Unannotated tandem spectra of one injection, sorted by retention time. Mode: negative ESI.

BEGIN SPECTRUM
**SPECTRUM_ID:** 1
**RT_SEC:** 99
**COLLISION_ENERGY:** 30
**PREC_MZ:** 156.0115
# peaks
156.012:100
92.049:37
129.044:2
79.979:2
END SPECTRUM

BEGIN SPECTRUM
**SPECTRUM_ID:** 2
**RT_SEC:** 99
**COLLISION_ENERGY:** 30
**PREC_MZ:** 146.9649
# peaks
112.320:100
75.721:95
133.809:87
END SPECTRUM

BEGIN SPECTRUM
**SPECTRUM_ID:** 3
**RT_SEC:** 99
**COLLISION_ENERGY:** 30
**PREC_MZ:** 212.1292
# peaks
148.112:100
146.097:50
141.000:32
92.049:28
136.043:22
156.012:21
134.027:5
END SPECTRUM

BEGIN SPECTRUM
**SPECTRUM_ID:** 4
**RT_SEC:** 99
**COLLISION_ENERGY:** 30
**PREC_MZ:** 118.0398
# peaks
118.040:100
91.029:45
100.925:12
81.043:7
END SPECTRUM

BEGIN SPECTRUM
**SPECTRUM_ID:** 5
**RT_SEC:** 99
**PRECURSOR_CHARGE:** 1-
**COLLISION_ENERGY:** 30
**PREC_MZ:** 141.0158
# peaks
141.019:100
134.771:57
100.669:55
88.646:55
END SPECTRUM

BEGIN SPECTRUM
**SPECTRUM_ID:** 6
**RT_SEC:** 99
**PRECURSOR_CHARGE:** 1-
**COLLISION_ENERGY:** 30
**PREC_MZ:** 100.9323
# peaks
100.932:100
89.079:3
END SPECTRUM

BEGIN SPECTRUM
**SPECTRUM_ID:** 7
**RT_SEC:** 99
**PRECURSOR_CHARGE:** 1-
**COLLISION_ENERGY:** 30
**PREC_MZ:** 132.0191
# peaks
91.029:100
77.013:83
98.957:43
96.877:38
END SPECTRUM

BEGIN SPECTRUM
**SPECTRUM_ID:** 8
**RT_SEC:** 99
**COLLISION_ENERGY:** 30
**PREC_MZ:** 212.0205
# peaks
148.112:100
146.097:44
141.000:31
92.049:30
136.042:20
156.011:20
134.027:5
END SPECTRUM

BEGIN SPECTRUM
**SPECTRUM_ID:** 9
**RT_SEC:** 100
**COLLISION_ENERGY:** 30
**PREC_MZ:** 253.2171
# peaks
253.217:100
219.981:1
END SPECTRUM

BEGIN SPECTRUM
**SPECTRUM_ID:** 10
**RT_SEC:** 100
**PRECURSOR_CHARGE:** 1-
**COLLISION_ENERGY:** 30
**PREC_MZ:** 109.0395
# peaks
109.040:100
82.028:31
96.912:13
END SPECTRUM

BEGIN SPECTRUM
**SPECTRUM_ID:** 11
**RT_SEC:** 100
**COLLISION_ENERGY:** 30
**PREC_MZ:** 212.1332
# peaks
148.112:100
146.097:47
141.000:35
92.049:31
136.043:24
156.011:20
END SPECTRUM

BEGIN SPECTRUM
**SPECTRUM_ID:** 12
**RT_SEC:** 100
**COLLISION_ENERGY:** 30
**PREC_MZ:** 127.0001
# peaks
117.007:100
101.921:98
END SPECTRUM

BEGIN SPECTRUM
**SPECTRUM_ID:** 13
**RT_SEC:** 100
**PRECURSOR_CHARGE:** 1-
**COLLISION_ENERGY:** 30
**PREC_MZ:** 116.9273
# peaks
116.927:100
99.924:24
90.008:7
90.033:2
END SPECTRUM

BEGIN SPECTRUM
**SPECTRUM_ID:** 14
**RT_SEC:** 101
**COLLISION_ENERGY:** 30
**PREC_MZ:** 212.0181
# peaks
148.112:100
146.096:43
141.001:28
92.049:27
156.011:22
136.043:21
134.027:7
END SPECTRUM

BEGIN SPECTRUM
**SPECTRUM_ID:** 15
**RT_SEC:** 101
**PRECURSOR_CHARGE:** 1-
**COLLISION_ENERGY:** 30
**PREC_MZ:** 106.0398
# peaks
106.040:100
100.989:2
74.022:2
76.099:2
END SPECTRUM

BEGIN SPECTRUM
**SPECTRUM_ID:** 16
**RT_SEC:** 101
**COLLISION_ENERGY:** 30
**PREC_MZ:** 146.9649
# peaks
94.287:100
75.515:75
105.909:75
END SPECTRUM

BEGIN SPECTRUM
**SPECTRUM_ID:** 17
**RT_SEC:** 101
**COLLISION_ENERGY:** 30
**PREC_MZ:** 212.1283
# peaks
148.112:100
146.096:44
92.049:29
141.000:28
156.011:22
136.043:21
134.027:6
END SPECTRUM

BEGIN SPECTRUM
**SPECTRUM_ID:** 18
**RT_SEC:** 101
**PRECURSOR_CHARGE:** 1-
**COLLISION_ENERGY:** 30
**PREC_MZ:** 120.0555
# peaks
120.055:100
106.544:5
117.856:5
END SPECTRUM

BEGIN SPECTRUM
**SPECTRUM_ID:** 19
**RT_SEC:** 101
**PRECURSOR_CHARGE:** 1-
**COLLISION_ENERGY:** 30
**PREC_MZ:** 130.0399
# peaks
130.040:100
89.013:38
70.368:11
88.835:10
89.585:10
75.514:8
END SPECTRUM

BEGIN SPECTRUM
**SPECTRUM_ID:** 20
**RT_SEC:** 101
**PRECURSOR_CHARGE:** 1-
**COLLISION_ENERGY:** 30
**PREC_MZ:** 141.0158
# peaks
141.019:100
94.359:28
74.983:24
133.179:22
END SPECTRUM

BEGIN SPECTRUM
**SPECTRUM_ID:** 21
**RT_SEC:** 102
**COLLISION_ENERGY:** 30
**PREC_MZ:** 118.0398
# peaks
118.040:100
91.029:61
100.925:17
104.869:8
115.915:6
END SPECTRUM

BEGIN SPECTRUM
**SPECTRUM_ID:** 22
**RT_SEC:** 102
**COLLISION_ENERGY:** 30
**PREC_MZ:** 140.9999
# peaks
107.740:100
135.733:91
END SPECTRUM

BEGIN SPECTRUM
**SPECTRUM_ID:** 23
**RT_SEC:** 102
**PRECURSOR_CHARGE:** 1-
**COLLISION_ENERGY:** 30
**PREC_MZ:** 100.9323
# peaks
100.932:100
81.492:2
85.520:2
END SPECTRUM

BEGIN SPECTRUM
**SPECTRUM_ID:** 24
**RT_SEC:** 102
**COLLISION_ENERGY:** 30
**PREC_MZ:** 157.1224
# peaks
157.122:100
113.925:65
98.938:22
130.040:12
91.029:3
93.053:3
89.013:3
116.024:3
END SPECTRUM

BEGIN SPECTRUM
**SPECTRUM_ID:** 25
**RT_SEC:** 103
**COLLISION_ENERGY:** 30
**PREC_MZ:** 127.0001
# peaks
72.740:100
79.931:97
120.168:84
72.504:83
END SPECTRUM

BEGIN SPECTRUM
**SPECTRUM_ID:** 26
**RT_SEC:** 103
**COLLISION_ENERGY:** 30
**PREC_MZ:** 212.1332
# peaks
148.112:100
146.096:42
141.000:32
92.049:29
136.043:22
156.011:18
134.027:6
END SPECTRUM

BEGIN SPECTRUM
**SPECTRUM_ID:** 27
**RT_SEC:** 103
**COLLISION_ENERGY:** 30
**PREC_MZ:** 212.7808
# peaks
149.116:100
147.100:45
93.053:17
142.004:16
92.050:15
141.001:13
157.015:12
136.043:11
156.012:10
137.046:9
148.112:9
END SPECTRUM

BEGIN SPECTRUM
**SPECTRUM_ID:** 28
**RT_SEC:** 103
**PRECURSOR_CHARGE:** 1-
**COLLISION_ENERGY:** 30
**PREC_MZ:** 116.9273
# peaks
116.927:100
99.925:24
90.008:1
END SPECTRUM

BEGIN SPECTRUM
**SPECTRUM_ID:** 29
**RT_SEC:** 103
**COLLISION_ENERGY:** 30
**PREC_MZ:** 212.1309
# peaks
148.112:100
146.096:45
141.000:29
92.049:26
136.043:24
156.011:20
134.027:5
END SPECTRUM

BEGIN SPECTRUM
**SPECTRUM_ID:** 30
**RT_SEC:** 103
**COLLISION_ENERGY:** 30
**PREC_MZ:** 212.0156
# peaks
148.112:100
146.096:50
92.049:34
141.000:31
136.043:25
156.011:24
END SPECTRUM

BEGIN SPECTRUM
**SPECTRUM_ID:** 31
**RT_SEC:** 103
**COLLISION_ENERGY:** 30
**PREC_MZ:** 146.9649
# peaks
108.965:100
74.039:82
118.062:77
99.857:75
144.881:75
73.948:73
143.820:73
73.057:69
145.138:67
98.855:66
94.021:65
130.846:62
END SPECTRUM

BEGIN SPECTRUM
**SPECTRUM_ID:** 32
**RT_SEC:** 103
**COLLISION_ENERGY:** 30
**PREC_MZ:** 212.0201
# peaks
148.112:100
146.096:43
141.000:29
92.049:26
136.043:21
156.011:18
134.027:5
END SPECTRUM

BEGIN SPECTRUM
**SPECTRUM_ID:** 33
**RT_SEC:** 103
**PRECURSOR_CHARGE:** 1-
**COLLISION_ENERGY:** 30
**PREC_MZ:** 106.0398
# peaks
106.040:100
70.708:2
86.506:2
86.820:2
99.810:2
END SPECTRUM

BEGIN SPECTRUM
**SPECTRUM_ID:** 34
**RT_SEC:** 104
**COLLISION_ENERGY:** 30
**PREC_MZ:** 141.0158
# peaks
141.019:100
90.460:24
END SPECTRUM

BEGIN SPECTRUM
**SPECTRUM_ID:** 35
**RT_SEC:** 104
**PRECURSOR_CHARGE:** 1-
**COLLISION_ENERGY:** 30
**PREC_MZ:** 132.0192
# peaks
77.013:100
91.029:33
103.011:27
END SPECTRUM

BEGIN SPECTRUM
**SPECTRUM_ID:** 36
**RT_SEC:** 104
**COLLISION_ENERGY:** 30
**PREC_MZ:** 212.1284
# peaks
148.112:100
146.096:47
141.000:31
92.049:28
136.042:23
156.012:22
END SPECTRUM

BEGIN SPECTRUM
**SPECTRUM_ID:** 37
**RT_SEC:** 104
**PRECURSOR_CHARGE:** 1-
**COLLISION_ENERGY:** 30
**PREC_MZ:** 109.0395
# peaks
109.040:100
82.029:20
102.858:11
78.934:9
END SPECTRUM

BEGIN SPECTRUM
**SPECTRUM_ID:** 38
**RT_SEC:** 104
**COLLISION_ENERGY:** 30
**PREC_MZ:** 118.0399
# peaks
118.040:100
91.029:55
100.925:45
77.014:8
96.935:8
END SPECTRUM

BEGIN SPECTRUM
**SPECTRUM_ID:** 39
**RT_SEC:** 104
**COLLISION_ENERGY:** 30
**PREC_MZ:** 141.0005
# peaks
84.760:100
113.473:98
92.645:84
END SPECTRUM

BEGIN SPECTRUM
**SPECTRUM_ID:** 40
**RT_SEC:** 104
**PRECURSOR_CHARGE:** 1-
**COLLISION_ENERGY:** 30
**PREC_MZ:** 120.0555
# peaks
120.056:100
120.019:10
END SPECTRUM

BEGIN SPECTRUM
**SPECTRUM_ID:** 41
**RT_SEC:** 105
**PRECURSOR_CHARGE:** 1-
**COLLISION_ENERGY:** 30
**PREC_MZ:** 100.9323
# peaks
100.932:100
73.775:2
72.442:2
END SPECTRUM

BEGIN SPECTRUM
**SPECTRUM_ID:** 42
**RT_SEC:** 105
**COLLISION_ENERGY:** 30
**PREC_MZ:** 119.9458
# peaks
89.566:100
END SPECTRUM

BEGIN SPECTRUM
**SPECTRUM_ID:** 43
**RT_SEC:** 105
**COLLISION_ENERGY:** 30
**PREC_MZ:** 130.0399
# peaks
130.040:100
89.013:34
74.190:9
END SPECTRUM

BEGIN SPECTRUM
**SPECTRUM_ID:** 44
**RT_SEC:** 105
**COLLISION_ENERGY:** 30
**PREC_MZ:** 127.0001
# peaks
90.266:100
75.213:96
100.129:92
END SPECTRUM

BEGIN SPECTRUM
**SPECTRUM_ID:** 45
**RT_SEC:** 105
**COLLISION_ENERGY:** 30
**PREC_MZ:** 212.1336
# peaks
148.112:100
146.096:44
141.000:31
92.049:29
136.043:22
156.011:22
212.136:8
END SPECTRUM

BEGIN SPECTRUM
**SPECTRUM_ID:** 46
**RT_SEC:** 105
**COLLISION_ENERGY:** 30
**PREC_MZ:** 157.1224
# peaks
157.122:100
113.925:63
98.938:21
130.040:9
89.013:4
116.024:3
74.960:3
93.053:3
91.029:3
END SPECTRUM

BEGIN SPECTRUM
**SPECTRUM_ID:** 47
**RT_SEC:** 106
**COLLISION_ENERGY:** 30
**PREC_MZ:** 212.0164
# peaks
148.112:100
146.096:49
92.049:31
141.000:29
136.043:23
156.011:19
END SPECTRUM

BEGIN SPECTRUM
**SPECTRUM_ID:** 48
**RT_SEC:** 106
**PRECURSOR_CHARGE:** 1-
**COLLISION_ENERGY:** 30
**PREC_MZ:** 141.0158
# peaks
141.020:100
129.958:25
98.474:19
82.150:17
END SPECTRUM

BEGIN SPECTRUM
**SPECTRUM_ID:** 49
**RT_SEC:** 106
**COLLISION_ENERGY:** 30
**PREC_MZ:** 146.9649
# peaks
110.010:100
129.295:94
END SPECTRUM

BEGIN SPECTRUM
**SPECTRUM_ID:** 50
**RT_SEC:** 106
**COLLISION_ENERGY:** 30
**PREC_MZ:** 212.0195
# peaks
148.112:100
146.097:46
141.000:32
92.049:27
136.043:20
156.012:20
134.027:5
END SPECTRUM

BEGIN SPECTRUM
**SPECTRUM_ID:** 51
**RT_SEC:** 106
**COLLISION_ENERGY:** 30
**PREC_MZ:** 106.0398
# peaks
106.040:100
91.055:2
76.057:2
95.952:2
END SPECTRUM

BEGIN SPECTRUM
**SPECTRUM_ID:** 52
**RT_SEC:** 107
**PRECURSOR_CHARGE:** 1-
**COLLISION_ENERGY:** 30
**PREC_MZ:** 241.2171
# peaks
241.217:100
115.920:1
END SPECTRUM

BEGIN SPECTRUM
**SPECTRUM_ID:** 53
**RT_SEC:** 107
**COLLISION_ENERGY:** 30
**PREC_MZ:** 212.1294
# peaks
148.112:100
146.096:42
141.000:31
92.049:27
136.043:21
156.012:20
END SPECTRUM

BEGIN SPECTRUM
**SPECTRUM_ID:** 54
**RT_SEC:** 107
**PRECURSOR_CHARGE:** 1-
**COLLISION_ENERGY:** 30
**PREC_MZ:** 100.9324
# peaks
100.932:100
86.971:2
END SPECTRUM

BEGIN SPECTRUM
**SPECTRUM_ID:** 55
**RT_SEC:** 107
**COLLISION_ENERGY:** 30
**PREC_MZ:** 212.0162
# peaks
148.112:100
146.096:40
141.000:27
92.049:27
136.043:21
156.012:17
END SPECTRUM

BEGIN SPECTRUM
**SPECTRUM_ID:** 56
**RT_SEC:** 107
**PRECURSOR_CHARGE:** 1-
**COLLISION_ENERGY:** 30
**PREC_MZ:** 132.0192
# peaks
77.013:100
91.029:80
94.103:29
END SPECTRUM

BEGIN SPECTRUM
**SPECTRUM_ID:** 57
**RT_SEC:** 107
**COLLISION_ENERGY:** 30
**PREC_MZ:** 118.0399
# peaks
118.040:100
91.029:45
100.925:15
77.013:10
END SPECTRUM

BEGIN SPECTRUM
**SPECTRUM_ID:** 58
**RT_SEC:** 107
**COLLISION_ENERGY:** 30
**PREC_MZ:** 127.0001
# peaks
85.044:100
74.003:99
87.013:85
79.099:80
73.091:80
98.091:72
110.848:72
91.882:72
102.059:71
96.889:69
95.109:63
END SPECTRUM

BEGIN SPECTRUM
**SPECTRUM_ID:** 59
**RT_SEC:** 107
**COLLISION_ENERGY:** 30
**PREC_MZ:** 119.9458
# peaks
103.920:100
99.869:83
END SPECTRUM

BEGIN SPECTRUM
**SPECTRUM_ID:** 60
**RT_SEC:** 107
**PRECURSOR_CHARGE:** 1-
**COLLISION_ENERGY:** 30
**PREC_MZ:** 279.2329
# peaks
279.233:100
279.306:1
END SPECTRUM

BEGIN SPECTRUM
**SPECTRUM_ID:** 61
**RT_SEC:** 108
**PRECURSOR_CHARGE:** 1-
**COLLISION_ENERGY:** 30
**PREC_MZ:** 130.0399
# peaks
130.040:100
89.014:35
119.802:9
END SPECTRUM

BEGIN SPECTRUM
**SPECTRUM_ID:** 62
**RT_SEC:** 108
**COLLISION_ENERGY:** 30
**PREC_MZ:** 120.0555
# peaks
120.055:100
116.668:5
END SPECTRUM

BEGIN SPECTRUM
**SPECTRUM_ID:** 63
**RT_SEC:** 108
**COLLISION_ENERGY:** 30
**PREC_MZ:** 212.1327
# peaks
148.112:100
146.096:39
141.000:29
92.049:23
136.043:22
156.012:19
134.027:5
END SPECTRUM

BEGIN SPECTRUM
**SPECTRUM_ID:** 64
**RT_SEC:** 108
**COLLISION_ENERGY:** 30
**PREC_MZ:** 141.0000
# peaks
114.009:100
137.201:86
124.453:82
END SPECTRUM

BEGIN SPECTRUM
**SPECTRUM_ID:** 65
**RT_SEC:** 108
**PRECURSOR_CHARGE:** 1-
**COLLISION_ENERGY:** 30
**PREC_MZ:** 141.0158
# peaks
141.020:100
102.155:25
103.371:20
82.220:19
END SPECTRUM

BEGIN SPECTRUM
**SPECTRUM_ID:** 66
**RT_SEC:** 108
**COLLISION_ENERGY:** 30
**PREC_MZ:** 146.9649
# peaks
122.307:100
90.281:91
END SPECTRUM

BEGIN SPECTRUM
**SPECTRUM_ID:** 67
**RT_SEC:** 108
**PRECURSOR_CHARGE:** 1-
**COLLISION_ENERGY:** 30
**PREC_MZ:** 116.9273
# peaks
116.927:100
99.925:23
90.008:3
END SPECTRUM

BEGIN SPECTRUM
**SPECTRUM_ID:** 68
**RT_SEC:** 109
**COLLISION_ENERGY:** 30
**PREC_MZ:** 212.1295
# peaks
148.112:100
146.096:44
92.049:31
141.000:30
136.043:26
156.011:20
END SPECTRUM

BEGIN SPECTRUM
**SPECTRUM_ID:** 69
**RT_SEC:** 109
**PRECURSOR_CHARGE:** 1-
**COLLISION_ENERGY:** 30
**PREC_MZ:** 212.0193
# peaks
148.112:100
146.096:45
141.000:29
92.049:28
136.043:23
156.012:21
134.027:6
END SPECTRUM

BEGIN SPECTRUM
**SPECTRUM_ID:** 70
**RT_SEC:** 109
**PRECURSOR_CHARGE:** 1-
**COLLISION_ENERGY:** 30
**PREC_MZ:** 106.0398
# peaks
106.040:100
90.009:3
72.226:2
98.059:2
72.681:2
END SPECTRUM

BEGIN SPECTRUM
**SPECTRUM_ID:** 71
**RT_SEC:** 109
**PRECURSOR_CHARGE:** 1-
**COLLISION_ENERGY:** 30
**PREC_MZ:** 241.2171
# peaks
241.217:100
132.981:1
END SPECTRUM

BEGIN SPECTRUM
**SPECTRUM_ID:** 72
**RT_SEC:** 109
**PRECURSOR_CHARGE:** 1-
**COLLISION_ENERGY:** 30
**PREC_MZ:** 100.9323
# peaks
100.932:100
99.925:73
100.966:3
END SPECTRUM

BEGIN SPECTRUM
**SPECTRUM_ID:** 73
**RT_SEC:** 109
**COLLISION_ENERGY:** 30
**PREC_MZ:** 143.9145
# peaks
99.925:100
143.914:8
END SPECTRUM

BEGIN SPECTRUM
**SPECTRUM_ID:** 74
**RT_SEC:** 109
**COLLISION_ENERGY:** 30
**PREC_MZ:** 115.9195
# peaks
115.920:100
89.013:90
99.591:10
END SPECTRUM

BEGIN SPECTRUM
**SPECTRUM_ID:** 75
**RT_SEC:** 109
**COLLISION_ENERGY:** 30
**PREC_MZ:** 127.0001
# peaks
126.904:100
END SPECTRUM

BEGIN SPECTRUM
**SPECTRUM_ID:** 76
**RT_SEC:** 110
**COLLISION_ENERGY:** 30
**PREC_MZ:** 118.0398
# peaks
118.040:100
91.029:67
100.925:15
77.013:9
END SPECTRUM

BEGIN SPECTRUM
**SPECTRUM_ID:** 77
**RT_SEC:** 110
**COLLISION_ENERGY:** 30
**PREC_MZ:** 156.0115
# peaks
156.011:100
92.049:40
129.045:4
END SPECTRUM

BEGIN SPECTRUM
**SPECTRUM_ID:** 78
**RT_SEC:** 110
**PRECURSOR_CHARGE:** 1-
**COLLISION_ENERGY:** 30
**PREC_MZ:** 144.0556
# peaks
99.925:100
144.055:20
70.962:4
END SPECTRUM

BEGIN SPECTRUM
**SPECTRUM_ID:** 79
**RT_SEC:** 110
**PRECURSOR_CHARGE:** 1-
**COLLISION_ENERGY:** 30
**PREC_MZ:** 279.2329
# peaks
279.233:100
279.306:1
279.140:1
279.291:1
END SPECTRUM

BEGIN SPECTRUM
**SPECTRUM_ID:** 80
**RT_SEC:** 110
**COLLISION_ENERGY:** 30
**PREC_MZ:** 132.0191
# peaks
77.013:100
91.029:53
132.020:32
105.044:29
123.043:22
109.081:20
END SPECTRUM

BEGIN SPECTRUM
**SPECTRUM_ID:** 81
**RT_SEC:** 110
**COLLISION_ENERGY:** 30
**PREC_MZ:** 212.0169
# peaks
148.112:100
146.097:45
141.000:31
92.049:28
136.043:24
156.012:19
212.013:8
END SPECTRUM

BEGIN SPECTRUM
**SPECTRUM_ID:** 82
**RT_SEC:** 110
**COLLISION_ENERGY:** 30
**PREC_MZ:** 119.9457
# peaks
79.029:100
73.989:96
77.009:88
END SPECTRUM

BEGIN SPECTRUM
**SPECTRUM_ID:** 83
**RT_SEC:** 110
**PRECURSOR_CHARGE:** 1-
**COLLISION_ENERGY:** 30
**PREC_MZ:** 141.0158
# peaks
141.020:100
108.143:20
117.893:18
115.888:18
114.009:17
END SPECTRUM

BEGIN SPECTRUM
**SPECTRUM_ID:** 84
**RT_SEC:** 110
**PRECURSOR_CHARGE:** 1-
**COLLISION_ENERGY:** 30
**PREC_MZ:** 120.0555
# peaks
120.056:100
120.019:10
END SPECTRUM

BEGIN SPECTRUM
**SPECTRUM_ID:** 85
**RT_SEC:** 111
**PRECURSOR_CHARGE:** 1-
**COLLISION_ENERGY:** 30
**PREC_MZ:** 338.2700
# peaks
219.965:100
99.777:80
112.746:73
161.529:71
247.207:68
END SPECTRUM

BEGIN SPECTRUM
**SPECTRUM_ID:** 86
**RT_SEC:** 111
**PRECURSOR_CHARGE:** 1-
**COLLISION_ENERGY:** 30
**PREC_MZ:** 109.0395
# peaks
109.040:100
82.029:40
81.993:9
END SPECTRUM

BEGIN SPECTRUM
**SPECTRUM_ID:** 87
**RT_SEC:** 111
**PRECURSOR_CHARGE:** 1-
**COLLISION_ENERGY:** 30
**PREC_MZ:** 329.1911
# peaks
329.191:100
314.167:7
246.981:4
141.016:4
313.161:3
204.969:1
188.939:1
246.898:1
END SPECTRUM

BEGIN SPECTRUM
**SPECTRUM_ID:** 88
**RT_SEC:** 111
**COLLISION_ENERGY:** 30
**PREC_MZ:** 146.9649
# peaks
98.837:100
137.790:94
143.833:88
79.205:80
79.937:75
END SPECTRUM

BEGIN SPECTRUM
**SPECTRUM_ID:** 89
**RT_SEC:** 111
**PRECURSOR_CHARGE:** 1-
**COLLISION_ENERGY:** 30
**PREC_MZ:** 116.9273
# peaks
116.927:100
99.925:25
90.008:2
END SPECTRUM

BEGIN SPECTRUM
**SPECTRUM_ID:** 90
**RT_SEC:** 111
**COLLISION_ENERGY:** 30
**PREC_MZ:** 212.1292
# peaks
148.112:100
146.096:45
141.000:31
92.049:25
136.043:22
156.011:22
END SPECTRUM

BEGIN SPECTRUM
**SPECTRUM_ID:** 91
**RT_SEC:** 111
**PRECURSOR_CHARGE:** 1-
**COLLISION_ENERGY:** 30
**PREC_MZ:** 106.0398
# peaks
106.040:100
78.023:2
END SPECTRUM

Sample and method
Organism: Homo sapiens
Acquired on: Thermo Q Exactive HF hybrid Orbitrap
Method: reversed phase C18, negative mode
Treatment: fatty acid supplementation
Material: iPSC-derived cardiomyocytes
Mass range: lowmz
Genotype: HADHA mutant
Time: 6 days
Title: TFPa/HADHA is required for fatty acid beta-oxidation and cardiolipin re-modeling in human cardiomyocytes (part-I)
